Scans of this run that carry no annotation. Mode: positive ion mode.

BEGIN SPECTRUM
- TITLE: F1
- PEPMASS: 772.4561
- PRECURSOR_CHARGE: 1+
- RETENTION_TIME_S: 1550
MZ	int (%)
184.009	100
554.392	40
631.736	13
668.557	16
687.270	16
712.210	19
713.662	15
716.513	17
744.340	24
754.511	66
END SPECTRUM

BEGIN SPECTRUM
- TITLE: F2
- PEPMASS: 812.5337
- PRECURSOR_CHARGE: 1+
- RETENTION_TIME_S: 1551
MZ	int (%)
207.884	75
605.588	100
627.621	42
714.567	35
725.467	84
752.473	14
753.604	8
754.752	9
769.491	9
794.583	23
END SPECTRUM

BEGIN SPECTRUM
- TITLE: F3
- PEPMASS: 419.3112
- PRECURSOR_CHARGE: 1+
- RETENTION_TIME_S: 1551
MZ	int (%)
91.053	13
93.070	7
95.043	7
117.068	82
135.078	8
149.021	100
234.218	7
261.838	7
369.410	7
399.881	7
END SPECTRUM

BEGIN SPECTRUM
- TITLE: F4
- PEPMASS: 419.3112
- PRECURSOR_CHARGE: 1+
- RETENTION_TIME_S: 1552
MZ	int (%)
127.090	50
149.053	14
221.136	6
265.265	7
275.156	100
293.165	48
297.192	5
383.339	5
401.312	26
402.437	11
END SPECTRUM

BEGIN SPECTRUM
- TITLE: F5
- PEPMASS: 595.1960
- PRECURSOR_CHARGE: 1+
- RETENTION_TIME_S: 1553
MZ	int (%)
104.106	12
108.043	4
122.070	36
123.073	8
124.998	4
167.977	3
184.071	100
185.075	7
327.221	5
516.337	3
END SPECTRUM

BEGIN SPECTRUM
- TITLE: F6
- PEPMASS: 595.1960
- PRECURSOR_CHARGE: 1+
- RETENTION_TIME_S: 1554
MZ	int (%)
184.006	85
514.403	20
536.515	21
537.443	43
551.316	23
562.339	20
576.436	44
577.474	100
578.449	37
586.256	37
END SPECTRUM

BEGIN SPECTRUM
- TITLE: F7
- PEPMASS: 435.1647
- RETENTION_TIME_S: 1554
MZ	int (%)
98.983	100
165.029	11
183.039	53
208.951	10
210.947	29
212.944	10
229.000	78
322.912	5
379.102	10
435.161	8
END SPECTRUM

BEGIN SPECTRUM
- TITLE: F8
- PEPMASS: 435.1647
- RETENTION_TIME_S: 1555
MZ	int (%)
182.991	5
210.860	10
212.921	4
228.955	50
320.878	30
322.896	100
324.864	29
375.258	3
379.079	46
417.352	10
END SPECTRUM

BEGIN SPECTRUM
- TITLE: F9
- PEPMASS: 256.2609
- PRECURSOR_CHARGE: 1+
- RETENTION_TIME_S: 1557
MZ	int (%)
71.028	8
154.166	9
172.175	9
196.113	9
197.067	17
213.976	9
223.887	11
225.182	9
238.236	100
239.171	65
END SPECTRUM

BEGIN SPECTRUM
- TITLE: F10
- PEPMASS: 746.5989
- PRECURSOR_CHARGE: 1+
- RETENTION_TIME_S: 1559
MZ	int (%)
183.997	100
547.291	7
561.571	7
605.513	28
634.407	5
661.236	9
710.388	4
711.489	6
728.531	11
729.458	23
END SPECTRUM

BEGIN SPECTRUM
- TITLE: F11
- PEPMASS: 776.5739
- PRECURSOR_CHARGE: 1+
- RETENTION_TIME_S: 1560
MZ	int (%)
183.985	22
414.425	11
450.522	13
505.414	11
591.654	100
635.475	12
654.399	13
733.408	14
758.457	38
759.434	10
END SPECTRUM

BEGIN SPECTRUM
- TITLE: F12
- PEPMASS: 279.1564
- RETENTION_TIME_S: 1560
MZ	int (%)
95.084	12
109.100	12
121.100	15
123.116	16
149.022	100
149.131	9
243.207	9
261.178	11
261.216	21
261.255	11
END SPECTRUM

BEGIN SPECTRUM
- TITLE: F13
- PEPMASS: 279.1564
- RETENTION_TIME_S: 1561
MZ	int (%)
123.137	7
148.895	9
167.065	21
181.067	5
204.945	100
215.243	5
223.119	6
243.194	7
261.151	40
262.120	8
END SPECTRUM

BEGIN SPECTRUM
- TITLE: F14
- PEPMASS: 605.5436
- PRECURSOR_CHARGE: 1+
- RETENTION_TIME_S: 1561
MZ	int (%)
95.085	40
97.100	18
109.100	28
111.115	8
121.100	14
123.116	11
135.115	16
184.071	100
185.074	18
605.544	10
END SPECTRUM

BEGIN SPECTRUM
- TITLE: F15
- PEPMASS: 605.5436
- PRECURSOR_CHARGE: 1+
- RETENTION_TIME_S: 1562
MZ	int (%)
183.989	59
265.195	26
517.325	9
545.161	20
546.182	9
547.336	37
549.209	23
587.437	32
588.467	40
605.542	100
END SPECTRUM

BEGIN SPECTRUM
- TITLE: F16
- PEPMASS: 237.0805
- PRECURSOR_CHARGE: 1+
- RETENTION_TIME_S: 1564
MZ	int (%)
116.967	76
134.977	10
152.987	3
195.034	100
237.081	7
END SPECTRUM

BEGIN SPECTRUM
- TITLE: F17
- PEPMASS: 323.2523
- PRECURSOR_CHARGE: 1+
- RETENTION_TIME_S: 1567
MZ	int (%)
207.229	10
211.054	13
247.098	9
263.172	10
265.204	11
267.186	11
279.309	9
287.166	12
295.022	12
305.213	100
END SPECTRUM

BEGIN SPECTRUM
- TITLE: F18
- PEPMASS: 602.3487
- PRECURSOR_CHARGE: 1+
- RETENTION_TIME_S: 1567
MZ	int (%)
166.020	26
211.094	1
219.172	16
241.153	3
384.185	22
515.305	1
602.349	100
END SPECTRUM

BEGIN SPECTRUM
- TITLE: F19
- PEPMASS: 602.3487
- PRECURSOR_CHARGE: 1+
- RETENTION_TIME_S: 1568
MZ	int (%)
165.954	29
219.186	5
241.166	5
384.150	100
392.398	4
497.309	2
584.488	3
END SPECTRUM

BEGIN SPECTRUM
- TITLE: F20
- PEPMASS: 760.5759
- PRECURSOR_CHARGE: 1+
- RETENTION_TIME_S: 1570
MZ	int (%)
183.990	100
281.113	7
429.120	5
505.114	5
547.549	5
575.574	13
675.264	5
702.515	5
742.461	11
743.384	9
END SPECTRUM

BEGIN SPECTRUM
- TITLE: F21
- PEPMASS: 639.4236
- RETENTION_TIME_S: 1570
MZ	int (%)
339.025	10
354.186	9
380.311	13
393.083	9
394.085	16
395.086	16
526.176	25
527.178	44
582.235	19
583.238	100
END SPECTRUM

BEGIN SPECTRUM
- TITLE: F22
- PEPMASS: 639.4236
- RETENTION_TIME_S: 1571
MZ	int (%)
380.319	2
527.245	4
554.166	2
579.323	2
582.293	21
583.281	100
621.332	6
622.313	2
END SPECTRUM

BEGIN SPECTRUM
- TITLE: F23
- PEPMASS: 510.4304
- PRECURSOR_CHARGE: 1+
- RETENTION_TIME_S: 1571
MZ	int (%)
104.106	100
105.109	6
124.998	5
133.084	17
177.110	3
181.024	4
184.071	25
185.075	2
240.097	5
241.100	3
END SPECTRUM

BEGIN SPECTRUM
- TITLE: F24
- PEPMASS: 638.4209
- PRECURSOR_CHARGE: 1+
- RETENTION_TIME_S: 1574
MZ	int (%)
184.071	6
337.019	5
353.182	6
354.185	9
393.081	11
394.085	7
525.172	12
526.175	34
581.233	14
582.236	100
END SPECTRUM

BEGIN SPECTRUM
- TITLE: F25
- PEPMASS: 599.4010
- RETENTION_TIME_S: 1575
MZ	int (%)
163.110	4
219.172	90
220.175	100
221.178	41
452.336	2
END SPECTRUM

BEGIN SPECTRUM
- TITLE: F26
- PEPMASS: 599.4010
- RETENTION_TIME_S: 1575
MZ	int (%)
219.064	78
220.052	100
221.183	41
524.628	2
525.355	4
526.372	7
539.382	3
581.382	18
582.357	33
590.806	6
END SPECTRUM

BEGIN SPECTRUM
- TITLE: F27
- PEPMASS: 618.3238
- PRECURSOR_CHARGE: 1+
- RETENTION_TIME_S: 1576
MZ	int (%)
309.296	29
495.434	23
513.080	27
532.897	57
548.008	22
559.447	60
560.585	23
575.924	29
600.328	100
601.263	23
END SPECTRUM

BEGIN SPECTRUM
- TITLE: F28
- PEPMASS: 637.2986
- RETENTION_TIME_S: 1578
MZ	int (%)
184.071	11
353.184	3
393.082	6
525.173	24
581.235	100
637.292	25
END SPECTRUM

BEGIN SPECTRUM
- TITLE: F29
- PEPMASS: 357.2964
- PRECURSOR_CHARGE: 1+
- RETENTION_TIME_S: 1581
MZ	int (%)
115.045	8
132.969	7
213.209	4
227.124	5
245.113	28
247.119	17
265.178	100
283.235	62
339.280	86
340.110	6
END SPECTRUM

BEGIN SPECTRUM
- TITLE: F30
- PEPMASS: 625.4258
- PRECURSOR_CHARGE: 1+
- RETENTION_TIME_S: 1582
MZ	int (%)
295.027	23
406.179	24
407.279	100
443.227	22
487.419	17
540.180	30
565.967	41
567.522	31
607.311	88
608.271	37
END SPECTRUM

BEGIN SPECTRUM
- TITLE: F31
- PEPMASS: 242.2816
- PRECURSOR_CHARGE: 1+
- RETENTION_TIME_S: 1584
MZ	int (%)
139.115	14
156.112	15
165.031	11
166.110	10
170.026	10
184.106	10
199.957	22
206.113	22
224.148	97
225.126	100
END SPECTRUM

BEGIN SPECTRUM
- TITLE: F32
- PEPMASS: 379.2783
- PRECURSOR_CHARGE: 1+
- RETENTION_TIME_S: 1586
MZ	int (%)
156.160	8
267.104	9
281.261	12
319.291	7
323.167	26
335.070	7
343.252	11
361.253	100
362.137	39
370.718	40
END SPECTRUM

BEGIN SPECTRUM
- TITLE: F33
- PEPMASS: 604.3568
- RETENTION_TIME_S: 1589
MZ	int (%)
165.975	36
166.982	11
183.995	13
220.189	9
384.169	67
385.202	100
386.185	62
439.149	6
545.278	8
586.477	18
END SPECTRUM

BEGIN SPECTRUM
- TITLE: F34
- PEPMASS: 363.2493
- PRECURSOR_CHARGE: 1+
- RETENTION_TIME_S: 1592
MZ	int (%)
149.069	10
233.082	5
247.012	100
265.133	43
292.938	4
303.160	6
305.153	4
317.318	4
328.168	4
345.200	48
END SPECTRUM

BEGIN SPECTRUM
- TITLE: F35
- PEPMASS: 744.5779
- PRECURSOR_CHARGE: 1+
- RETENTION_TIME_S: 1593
MZ	int (%)
183.969	38
503.327	6
526.168	6
603.556	20
659.307	7
684.487	6
685.572	6
726.337	12
727.514	100
744.574	8
END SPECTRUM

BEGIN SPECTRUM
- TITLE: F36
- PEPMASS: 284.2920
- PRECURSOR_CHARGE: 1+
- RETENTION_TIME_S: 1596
MZ	int (%)
183.192	6
200.178	7
213.218	8
224.130	35
226.178	11
228.277	9
239.148	10
240.811	7
266.291	100
267.282	83
END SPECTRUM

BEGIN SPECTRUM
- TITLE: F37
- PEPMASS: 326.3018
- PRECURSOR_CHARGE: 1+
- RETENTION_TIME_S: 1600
MZ	int (%)
88.046	100
95.109	5
183.125	6
210.157	3
264.208	3
265.969	11
267.178	10
290.362	7
308.263	23
309.187	14
END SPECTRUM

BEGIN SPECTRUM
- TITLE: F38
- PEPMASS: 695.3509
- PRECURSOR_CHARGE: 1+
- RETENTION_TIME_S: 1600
MZ	int (%)
104.106	10
128.848	9
177.809	9
184.071	100
185.075	12
189.209	8
219.039	7
474.298	14
506.348	20
548.297	8
END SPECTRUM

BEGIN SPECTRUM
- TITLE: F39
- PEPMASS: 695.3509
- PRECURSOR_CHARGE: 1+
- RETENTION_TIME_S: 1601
MZ	int (%)
184.065	55
533.387	64
597.604	31
610.231	28
635.253	74
637.568	34
639.448	27
660.488	31
676.615	70
677.514	100
END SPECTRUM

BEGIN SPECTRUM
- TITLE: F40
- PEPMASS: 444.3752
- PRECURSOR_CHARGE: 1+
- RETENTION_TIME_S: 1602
MZ	int (%)
242.162	43
311.352	50
313.666	35
325.315	37
358.248	26
402.191	29
408.113	48
426.332	100
427.442	25
429.168	26
END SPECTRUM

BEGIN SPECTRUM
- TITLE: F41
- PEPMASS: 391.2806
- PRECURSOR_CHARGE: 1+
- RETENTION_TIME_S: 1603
MZ	int (%)
113.108	17
131.005	16
148.969	86
167.000	62
260.932	12
279.030	46
299.268	88
317.286	20
343.263	13
373.415	100
END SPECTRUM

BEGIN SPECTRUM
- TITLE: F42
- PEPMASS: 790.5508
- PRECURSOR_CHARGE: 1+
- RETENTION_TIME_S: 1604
MZ	int (%)
184.058	4
591.336	10
605.622	100
670.210	5
703.619	5
731.681	9
732.732	4
747.536	6
772.769	14
773.590	11
END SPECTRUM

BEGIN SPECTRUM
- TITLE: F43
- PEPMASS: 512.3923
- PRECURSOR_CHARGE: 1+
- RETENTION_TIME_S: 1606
MZ	int (%)
104.106	100
105.109	35
106.110	4
124.998	4
184.071	17
185.075	7
186.075	5
512.391	58
END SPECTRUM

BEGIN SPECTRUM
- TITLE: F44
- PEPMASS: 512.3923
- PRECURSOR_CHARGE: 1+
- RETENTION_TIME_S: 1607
MZ	int (%)
104.120	15
105.054	43
106.082	22
185.051	10
425.340	10
434.247	10
435.348	14
452.391	16
494.440	78
495.408	100
END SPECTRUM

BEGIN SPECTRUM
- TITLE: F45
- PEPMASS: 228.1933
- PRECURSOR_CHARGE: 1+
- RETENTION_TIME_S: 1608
MZ	int (%)
97.065	2
151.120	3
175.097	33
193.104	85
210.113	16
211.071	100
END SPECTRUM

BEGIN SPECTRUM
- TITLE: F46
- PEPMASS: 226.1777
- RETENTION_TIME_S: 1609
MZ	int (%)
149.169	2
173.118	34
191.205	35
208.115	100
209.121	67
END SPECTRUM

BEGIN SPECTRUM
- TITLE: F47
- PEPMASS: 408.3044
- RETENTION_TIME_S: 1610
MZ	int (%)
220.128	20
221.194	87
250.108	78
266.140	90
282.314	17
350.316	19
362.336	100
363.296	16
390.368	29
391.304	22
END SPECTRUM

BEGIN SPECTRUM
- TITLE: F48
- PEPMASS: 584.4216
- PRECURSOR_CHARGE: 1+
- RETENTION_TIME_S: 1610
MZ	int (%)
104.106	100
184.071	23
584.421	44
END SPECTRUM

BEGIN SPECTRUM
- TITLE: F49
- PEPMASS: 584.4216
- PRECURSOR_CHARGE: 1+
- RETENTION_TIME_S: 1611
MZ	int (%)
219.200	24
311.302	21
371.208	36
524.140	17
525.337	33
526.388	20
541.204	100
542.311	21
566.505	35
567.441	93
END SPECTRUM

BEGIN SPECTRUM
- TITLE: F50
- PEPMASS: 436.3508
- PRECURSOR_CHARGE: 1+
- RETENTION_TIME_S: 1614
MZ	int (%)
98.983	1
124.998	16
184.071	15
436.349	100
END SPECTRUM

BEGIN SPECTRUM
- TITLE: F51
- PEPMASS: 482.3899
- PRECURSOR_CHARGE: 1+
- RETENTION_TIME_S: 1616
MZ	int (%)
104.106	100
124.998	3
133.084	5
184.071	17
341.301	8
END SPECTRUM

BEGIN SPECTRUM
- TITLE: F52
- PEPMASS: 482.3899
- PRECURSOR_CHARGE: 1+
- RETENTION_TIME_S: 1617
MZ	int (%)
104.105	28
276.993	12
341.358	18
421.269	9
422.209	8
423.346	11
437.313	6
464.308	100
465.447	82
473.962	22
END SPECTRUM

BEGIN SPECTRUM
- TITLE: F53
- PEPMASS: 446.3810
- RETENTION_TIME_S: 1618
MZ	int (%)
91.053	13
105.032	76
105.069	45
106.036	15
117.068	37
129.068	14
176.990	100
177.994	16
340.355	14
384.380	14
END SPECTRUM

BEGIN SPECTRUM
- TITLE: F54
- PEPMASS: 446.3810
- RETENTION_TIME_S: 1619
MZ	int (%)
310.104	10
349.286	10
383.082	14
384.349	31
404.145	25
410.252	21
411.336	14
428.367	79
429.246	100
430.148	67
END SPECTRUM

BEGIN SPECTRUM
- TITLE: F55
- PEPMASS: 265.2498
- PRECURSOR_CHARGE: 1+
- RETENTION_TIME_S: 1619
MZ	int (%)
95.085	35
97.100	29
109.100	27
121.100	22
135.115	26
149.131	18
222.974	69
223.975	51
247.239	39
265.249	100
END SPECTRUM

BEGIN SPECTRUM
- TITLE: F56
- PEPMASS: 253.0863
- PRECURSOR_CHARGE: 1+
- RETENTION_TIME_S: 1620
MZ	int (%)
108.925	67
109.100	16
116.967	45
126.935	20
132.961	23
150.954	16
168.982	100
193.001	17
195.034	32
229.921	28
END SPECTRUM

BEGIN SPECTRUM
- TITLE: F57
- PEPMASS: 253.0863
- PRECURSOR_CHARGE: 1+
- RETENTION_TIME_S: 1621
MZ	int (%)
59.063	16
165.127	6
174.924	10
177.013	15
193.106	39
195.002	78
207.205	10
210.927	81
217.205	25
235.106	100
END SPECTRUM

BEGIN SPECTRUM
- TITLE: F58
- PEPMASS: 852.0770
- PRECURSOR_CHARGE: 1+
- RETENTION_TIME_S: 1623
MZ	int (%)
645.672	8
667.624	10
764.464	12
765.450	15
774.806	6
792.644	7
793.666	13
816.602	4
833.705	9
835.008	100
END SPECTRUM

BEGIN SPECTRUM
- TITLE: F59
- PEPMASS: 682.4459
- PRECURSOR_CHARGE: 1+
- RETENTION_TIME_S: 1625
MZ	int (%)
488.379	6
546.783	9
597.221	6
622.261	7
624.604	7
637.337	100
664.552	33
665.423	27
673.279	18
674.162	7
END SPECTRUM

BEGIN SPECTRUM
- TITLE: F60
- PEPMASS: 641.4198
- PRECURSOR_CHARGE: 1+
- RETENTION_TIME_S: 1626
MZ	int (%)
193.138	5
203.166	6
219.111	100
401.075	6
499.300	6
581.416	6
583.484	8
606.713	5
623.657	21
624.478	9
END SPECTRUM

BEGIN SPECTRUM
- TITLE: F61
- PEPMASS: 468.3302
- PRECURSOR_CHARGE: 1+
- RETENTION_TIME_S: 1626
MZ	int (%)
294.312	54
295.315	38
296.319	100
312.322	18
313.326	15
314.329	45
393.291	3
394.294	15
450.319	34
468.330	28
END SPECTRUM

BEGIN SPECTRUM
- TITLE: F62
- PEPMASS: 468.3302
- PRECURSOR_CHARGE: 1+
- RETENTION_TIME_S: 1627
MZ	int (%)
312.270	7
313.306	8
314.272	17
425.284	5
448.281	4
449.324	14
450.322	100
451.250	3
END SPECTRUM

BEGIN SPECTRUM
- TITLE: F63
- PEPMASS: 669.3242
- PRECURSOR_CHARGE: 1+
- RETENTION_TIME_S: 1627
MZ	int (%)
112.999	3
165.029	8
195.039	100
251.043	3
307.106	10
363.167	12
501.137	2
557.198	14
613.261	4
END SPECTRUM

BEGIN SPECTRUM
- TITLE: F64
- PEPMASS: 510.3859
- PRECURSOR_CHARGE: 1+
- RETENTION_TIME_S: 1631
MZ	int (%)
104.106	100
124.999	4
167.978	5
184.071	18
449.236	10
510.385	42
END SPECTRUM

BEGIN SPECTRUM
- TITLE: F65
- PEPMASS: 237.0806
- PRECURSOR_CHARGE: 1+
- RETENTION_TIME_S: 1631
MZ	int (%)
116.967	82
134.977	11
152.987	3
195.034	100
237.081	7
END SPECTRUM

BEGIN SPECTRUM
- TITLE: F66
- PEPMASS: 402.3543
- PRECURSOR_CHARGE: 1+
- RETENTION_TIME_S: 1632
MZ	int (%)
98.095	3
116.106	2
156.136	16
174.147	100
269.244	73
283.260	7
384.343	5
402.353	100
END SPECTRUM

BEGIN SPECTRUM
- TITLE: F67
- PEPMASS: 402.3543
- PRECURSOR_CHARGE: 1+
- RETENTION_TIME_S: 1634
MZ	int (%)
156.108	4
174.084	45
174.783	3
269.208	100
283.213	9
384.345	18
385.298	4
END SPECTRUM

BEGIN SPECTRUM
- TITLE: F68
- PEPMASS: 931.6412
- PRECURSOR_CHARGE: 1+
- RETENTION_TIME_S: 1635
MZ	int (%)
448.402	9
466.347	100
791.432	5
811.696	5
830.778	6
856.183	7
872.577	16
873.703	5
913.596	15
921.906	6
END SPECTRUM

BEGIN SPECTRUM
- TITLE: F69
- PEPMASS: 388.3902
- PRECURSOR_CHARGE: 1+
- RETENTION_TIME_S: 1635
MZ	int (%)
91.053	3
119.084	100
121.063	2
268.296	19
270.312	3
388.389	16
END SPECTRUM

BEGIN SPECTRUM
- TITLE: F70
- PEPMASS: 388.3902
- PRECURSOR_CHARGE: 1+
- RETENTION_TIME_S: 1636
MZ	int (%)
119.095	25
259.162	13
268.282	45
315.225	23
335.237	1
352.387	1
356.282	2
370.291	7
371.305	12
388.394	100
END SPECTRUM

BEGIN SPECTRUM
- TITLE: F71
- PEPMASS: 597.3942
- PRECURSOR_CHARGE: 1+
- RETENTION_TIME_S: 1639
MZ	int (%)
115.085	3
163.109	4
167.978	4
184.071	12
205.874	2
208.823	2
219.171	100
367.180	2
451.249	14
512.298	29
END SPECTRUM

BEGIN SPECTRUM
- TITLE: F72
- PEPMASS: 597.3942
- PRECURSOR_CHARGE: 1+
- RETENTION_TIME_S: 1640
MZ	int (%)
203.195	4
219.125	100
510.384	3
511.565	3
512.415	22
523.727	5
524.400	3
537.351	2
579.558	13
580.453	16
END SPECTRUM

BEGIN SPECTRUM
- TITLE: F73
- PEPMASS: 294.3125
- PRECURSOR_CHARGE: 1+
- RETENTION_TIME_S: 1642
MZ	int (%)
180.151	14
232.992	16
234.090	25
236.090	14
253.124	14
259.263	32
266.245	18
272.718	16
276.110	98
277.219	100
END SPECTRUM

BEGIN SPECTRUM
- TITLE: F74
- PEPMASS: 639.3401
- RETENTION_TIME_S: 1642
MZ	int (%)
165.029	2
353.183	10
354.187	19
355.189	14
526.219	3
527.220	6
582.279	12
583.197	4
583.282	48
639.341	100
END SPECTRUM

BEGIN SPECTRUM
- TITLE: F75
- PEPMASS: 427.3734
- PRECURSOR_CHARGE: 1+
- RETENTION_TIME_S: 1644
MZ	int (%)
99.115	3
101.059	53
111.043	100
117.067	2
129.053	73
147.063	7
269.208	7
323.353	2
324.322	7
399.167	2
END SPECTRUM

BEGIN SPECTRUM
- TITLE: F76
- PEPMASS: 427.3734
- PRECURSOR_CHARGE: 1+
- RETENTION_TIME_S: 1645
MZ	int (%)
111.150	3
128.974	12
141.107	2
269.166	100
287.246	22
315.318	2
367.202	2
368.250	3
409.252	7
410.290	3
END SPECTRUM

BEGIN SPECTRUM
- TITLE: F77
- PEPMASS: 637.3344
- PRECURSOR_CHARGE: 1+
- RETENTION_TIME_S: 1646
MZ	int (%)
165.029	15
241.060	7
297.122	13
353.184	100
393.082	4
525.151	6
525.216	23
581.200	9
581.278	89
637.335	89
END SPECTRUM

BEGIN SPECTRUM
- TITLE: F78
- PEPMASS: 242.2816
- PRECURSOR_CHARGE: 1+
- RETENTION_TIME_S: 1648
MZ	int (%)
140.086	10
182.036	35
184.219	23
198.914	11
200.073	16
200.870	24
206.256	25
214.096	11
224.147	100
225.200	63
END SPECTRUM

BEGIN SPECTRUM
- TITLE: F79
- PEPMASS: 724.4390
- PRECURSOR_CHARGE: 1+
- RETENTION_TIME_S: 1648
MZ	int (%)
120.965	8
133.085	6
146.980	9
184.071	43
204.004	7
353.183	20
361.269	7
431.042	5
581.273	39
637.333	100
END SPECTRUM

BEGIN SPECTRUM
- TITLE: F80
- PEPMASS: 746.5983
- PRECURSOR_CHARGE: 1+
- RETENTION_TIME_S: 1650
MZ	int (%)
184.007	100
339.270	3
547.374	6
605.556	12
686.256	3
687.415	3
688.539	3
711.579	4
728.436	10
729.416	7
END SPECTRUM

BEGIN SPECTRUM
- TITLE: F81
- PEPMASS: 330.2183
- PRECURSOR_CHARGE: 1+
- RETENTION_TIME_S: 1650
MZ	int (%)
95.084	11
98.983	8
109.100	5
123.116	4
130.084	6
268.294	3
270.239	11
282.312	21
294.312	16
312.322	100
END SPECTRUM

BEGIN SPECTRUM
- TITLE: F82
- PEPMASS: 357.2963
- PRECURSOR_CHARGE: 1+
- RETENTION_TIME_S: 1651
MZ	int (%)
115.038	35
227.922	13
247.239	4
267.964	32
287.003	8
296.292	4
298.844	5
316.854	100
317.855	5
326.849	29
END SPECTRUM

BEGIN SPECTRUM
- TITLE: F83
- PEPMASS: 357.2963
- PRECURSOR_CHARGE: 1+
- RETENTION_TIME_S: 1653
MZ	int (%)
115.013	34
132.919	22
227.140	10
245.103	100
247.265	6
265.261	11
283.262	12
297.010	7
339.163	44
340.095	13
END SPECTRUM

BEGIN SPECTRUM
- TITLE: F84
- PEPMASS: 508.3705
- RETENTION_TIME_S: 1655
MZ	int (%)
104.124	29
180.995	65
184.090	27
240.080	100
367.421	19
421.353	15
445.334	16
450.241	13
490.436	92
491.555	49
END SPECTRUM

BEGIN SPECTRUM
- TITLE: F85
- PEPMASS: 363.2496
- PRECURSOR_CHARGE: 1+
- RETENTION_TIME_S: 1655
MZ	int (%)
123.116	3
135.115	3
149.022	100
157.099	5
159.115	3
177.125	3
231.918	3
271.962	3
322.849	8
332.843	4
END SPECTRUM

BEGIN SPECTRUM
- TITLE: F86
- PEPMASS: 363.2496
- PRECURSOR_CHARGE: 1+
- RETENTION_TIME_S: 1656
MZ	int (%)
99.052	28
148.951	27
247.067	100
265.106	19
345.279	9
346.229	2
END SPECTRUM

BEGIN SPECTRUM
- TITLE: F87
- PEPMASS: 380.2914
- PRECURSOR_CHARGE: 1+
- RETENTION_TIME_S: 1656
MZ	int (%)
212.104	2
268.166	16
324.228	12
380.290	100
END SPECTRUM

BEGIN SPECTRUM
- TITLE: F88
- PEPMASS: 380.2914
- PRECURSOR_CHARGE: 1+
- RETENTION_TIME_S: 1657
MZ	int (%)
212.165	3
268.132	100
320.066	2
324.206	70
362.262	10
363.349	4
END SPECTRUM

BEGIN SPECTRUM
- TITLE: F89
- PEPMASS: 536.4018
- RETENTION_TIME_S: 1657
MZ	int (%)
104.106	100
124.998	2
149.043	10
184.071	13
281.048	15
299.058	17
359.024	2
415.032	10
475.250	3
536.401	73
END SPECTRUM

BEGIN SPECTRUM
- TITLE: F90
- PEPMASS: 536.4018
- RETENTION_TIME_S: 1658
MZ	int (%)
281.040	20
475.264	12
476.239	4
477.258	5
495.083	7
503.121	26
504.116	4
519.056	100
520.077	9
END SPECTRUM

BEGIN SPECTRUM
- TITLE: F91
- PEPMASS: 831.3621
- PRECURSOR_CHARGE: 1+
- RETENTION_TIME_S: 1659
MZ	int (%)
116.967	22
124.998	2
184.071	100
185.075	11
195.034	80
311.291	20
312.294	12
581.274	4
637.333	8
END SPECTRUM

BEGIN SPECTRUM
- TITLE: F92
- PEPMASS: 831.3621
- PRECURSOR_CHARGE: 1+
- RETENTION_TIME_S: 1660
MZ	int (%)
195.089	10
311.372	12
312.330	12
637.418	100
745.993	12
773.657	10
795.491	9
812.756	11
813.646	14
814.643	31
END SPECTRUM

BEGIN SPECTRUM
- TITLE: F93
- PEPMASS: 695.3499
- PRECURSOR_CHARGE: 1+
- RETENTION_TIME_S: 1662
MZ	int (%)
184.032	7
574.807	3
597.549	4
607.291	3
636.752	5
637.378	100
650.962	3
652.580	4
676.508	5
677.446	10
END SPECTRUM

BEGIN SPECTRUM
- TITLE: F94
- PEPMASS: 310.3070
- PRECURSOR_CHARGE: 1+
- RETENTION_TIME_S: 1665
MZ	int (%)
228.229	33
310.306	100
END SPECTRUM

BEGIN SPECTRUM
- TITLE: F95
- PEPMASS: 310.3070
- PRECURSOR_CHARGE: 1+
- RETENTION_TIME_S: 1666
MZ	int (%)
194.199	5
228.183	100
232.799	9
250.184	10
254.242	5
265.252	6
268.021	8
275.286	7
292.238	29
293.245	18
END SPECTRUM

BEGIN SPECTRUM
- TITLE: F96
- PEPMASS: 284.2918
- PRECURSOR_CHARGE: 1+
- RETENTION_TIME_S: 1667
MZ	int (%)
102.095	10
178.114	17
200.143	12
222.902	13
224.097	10
239.110	17
242.213	21
249.241	17
266.240	100
267.225	99
END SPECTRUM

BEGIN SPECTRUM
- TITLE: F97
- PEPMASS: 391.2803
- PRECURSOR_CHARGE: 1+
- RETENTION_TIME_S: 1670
MZ	int (%)
71.102	5
113.071	29
148.961	97
166.997	18
250.997	4
261.003	29
279.124	100
373.234	7
END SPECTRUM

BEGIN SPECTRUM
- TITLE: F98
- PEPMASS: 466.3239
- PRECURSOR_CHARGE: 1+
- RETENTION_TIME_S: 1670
MZ	int (%)
155.009	5
294.312	100
312.322	43
392.288	13
448.313	20
466.323	20
END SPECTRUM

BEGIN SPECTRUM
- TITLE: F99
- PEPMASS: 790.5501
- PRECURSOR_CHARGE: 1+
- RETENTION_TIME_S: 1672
MZ	int (%)
184.054	12
591.414	11
605.573	100
687.272	10
731.491	14
733.572	8
754.937	9
772.539	45
773.533	22
775.013	7
END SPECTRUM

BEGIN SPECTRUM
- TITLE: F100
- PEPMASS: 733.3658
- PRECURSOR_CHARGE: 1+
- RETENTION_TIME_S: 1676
MZ	int (%)
183.932	100
547.337	16
576.390	31
673.405	14
674.680	14
675.493	12
677.408	11
714.794	28
715.633	48
716.426	21
END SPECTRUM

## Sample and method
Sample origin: Homo sapiens
MS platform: LTQ Orbitrap Velos
Run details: method: lipidomics LC-MS/MS, positive mode, C18 column, LTQ Orbitrap Velos; extract: MPLEx chloroform/methanol, organic phase (lipids); strain: Calu-3; treatment: pandemic H1N1 influenza virus (Cal04); material: cultured lung cells, lipid extract; time: 36 h
Project: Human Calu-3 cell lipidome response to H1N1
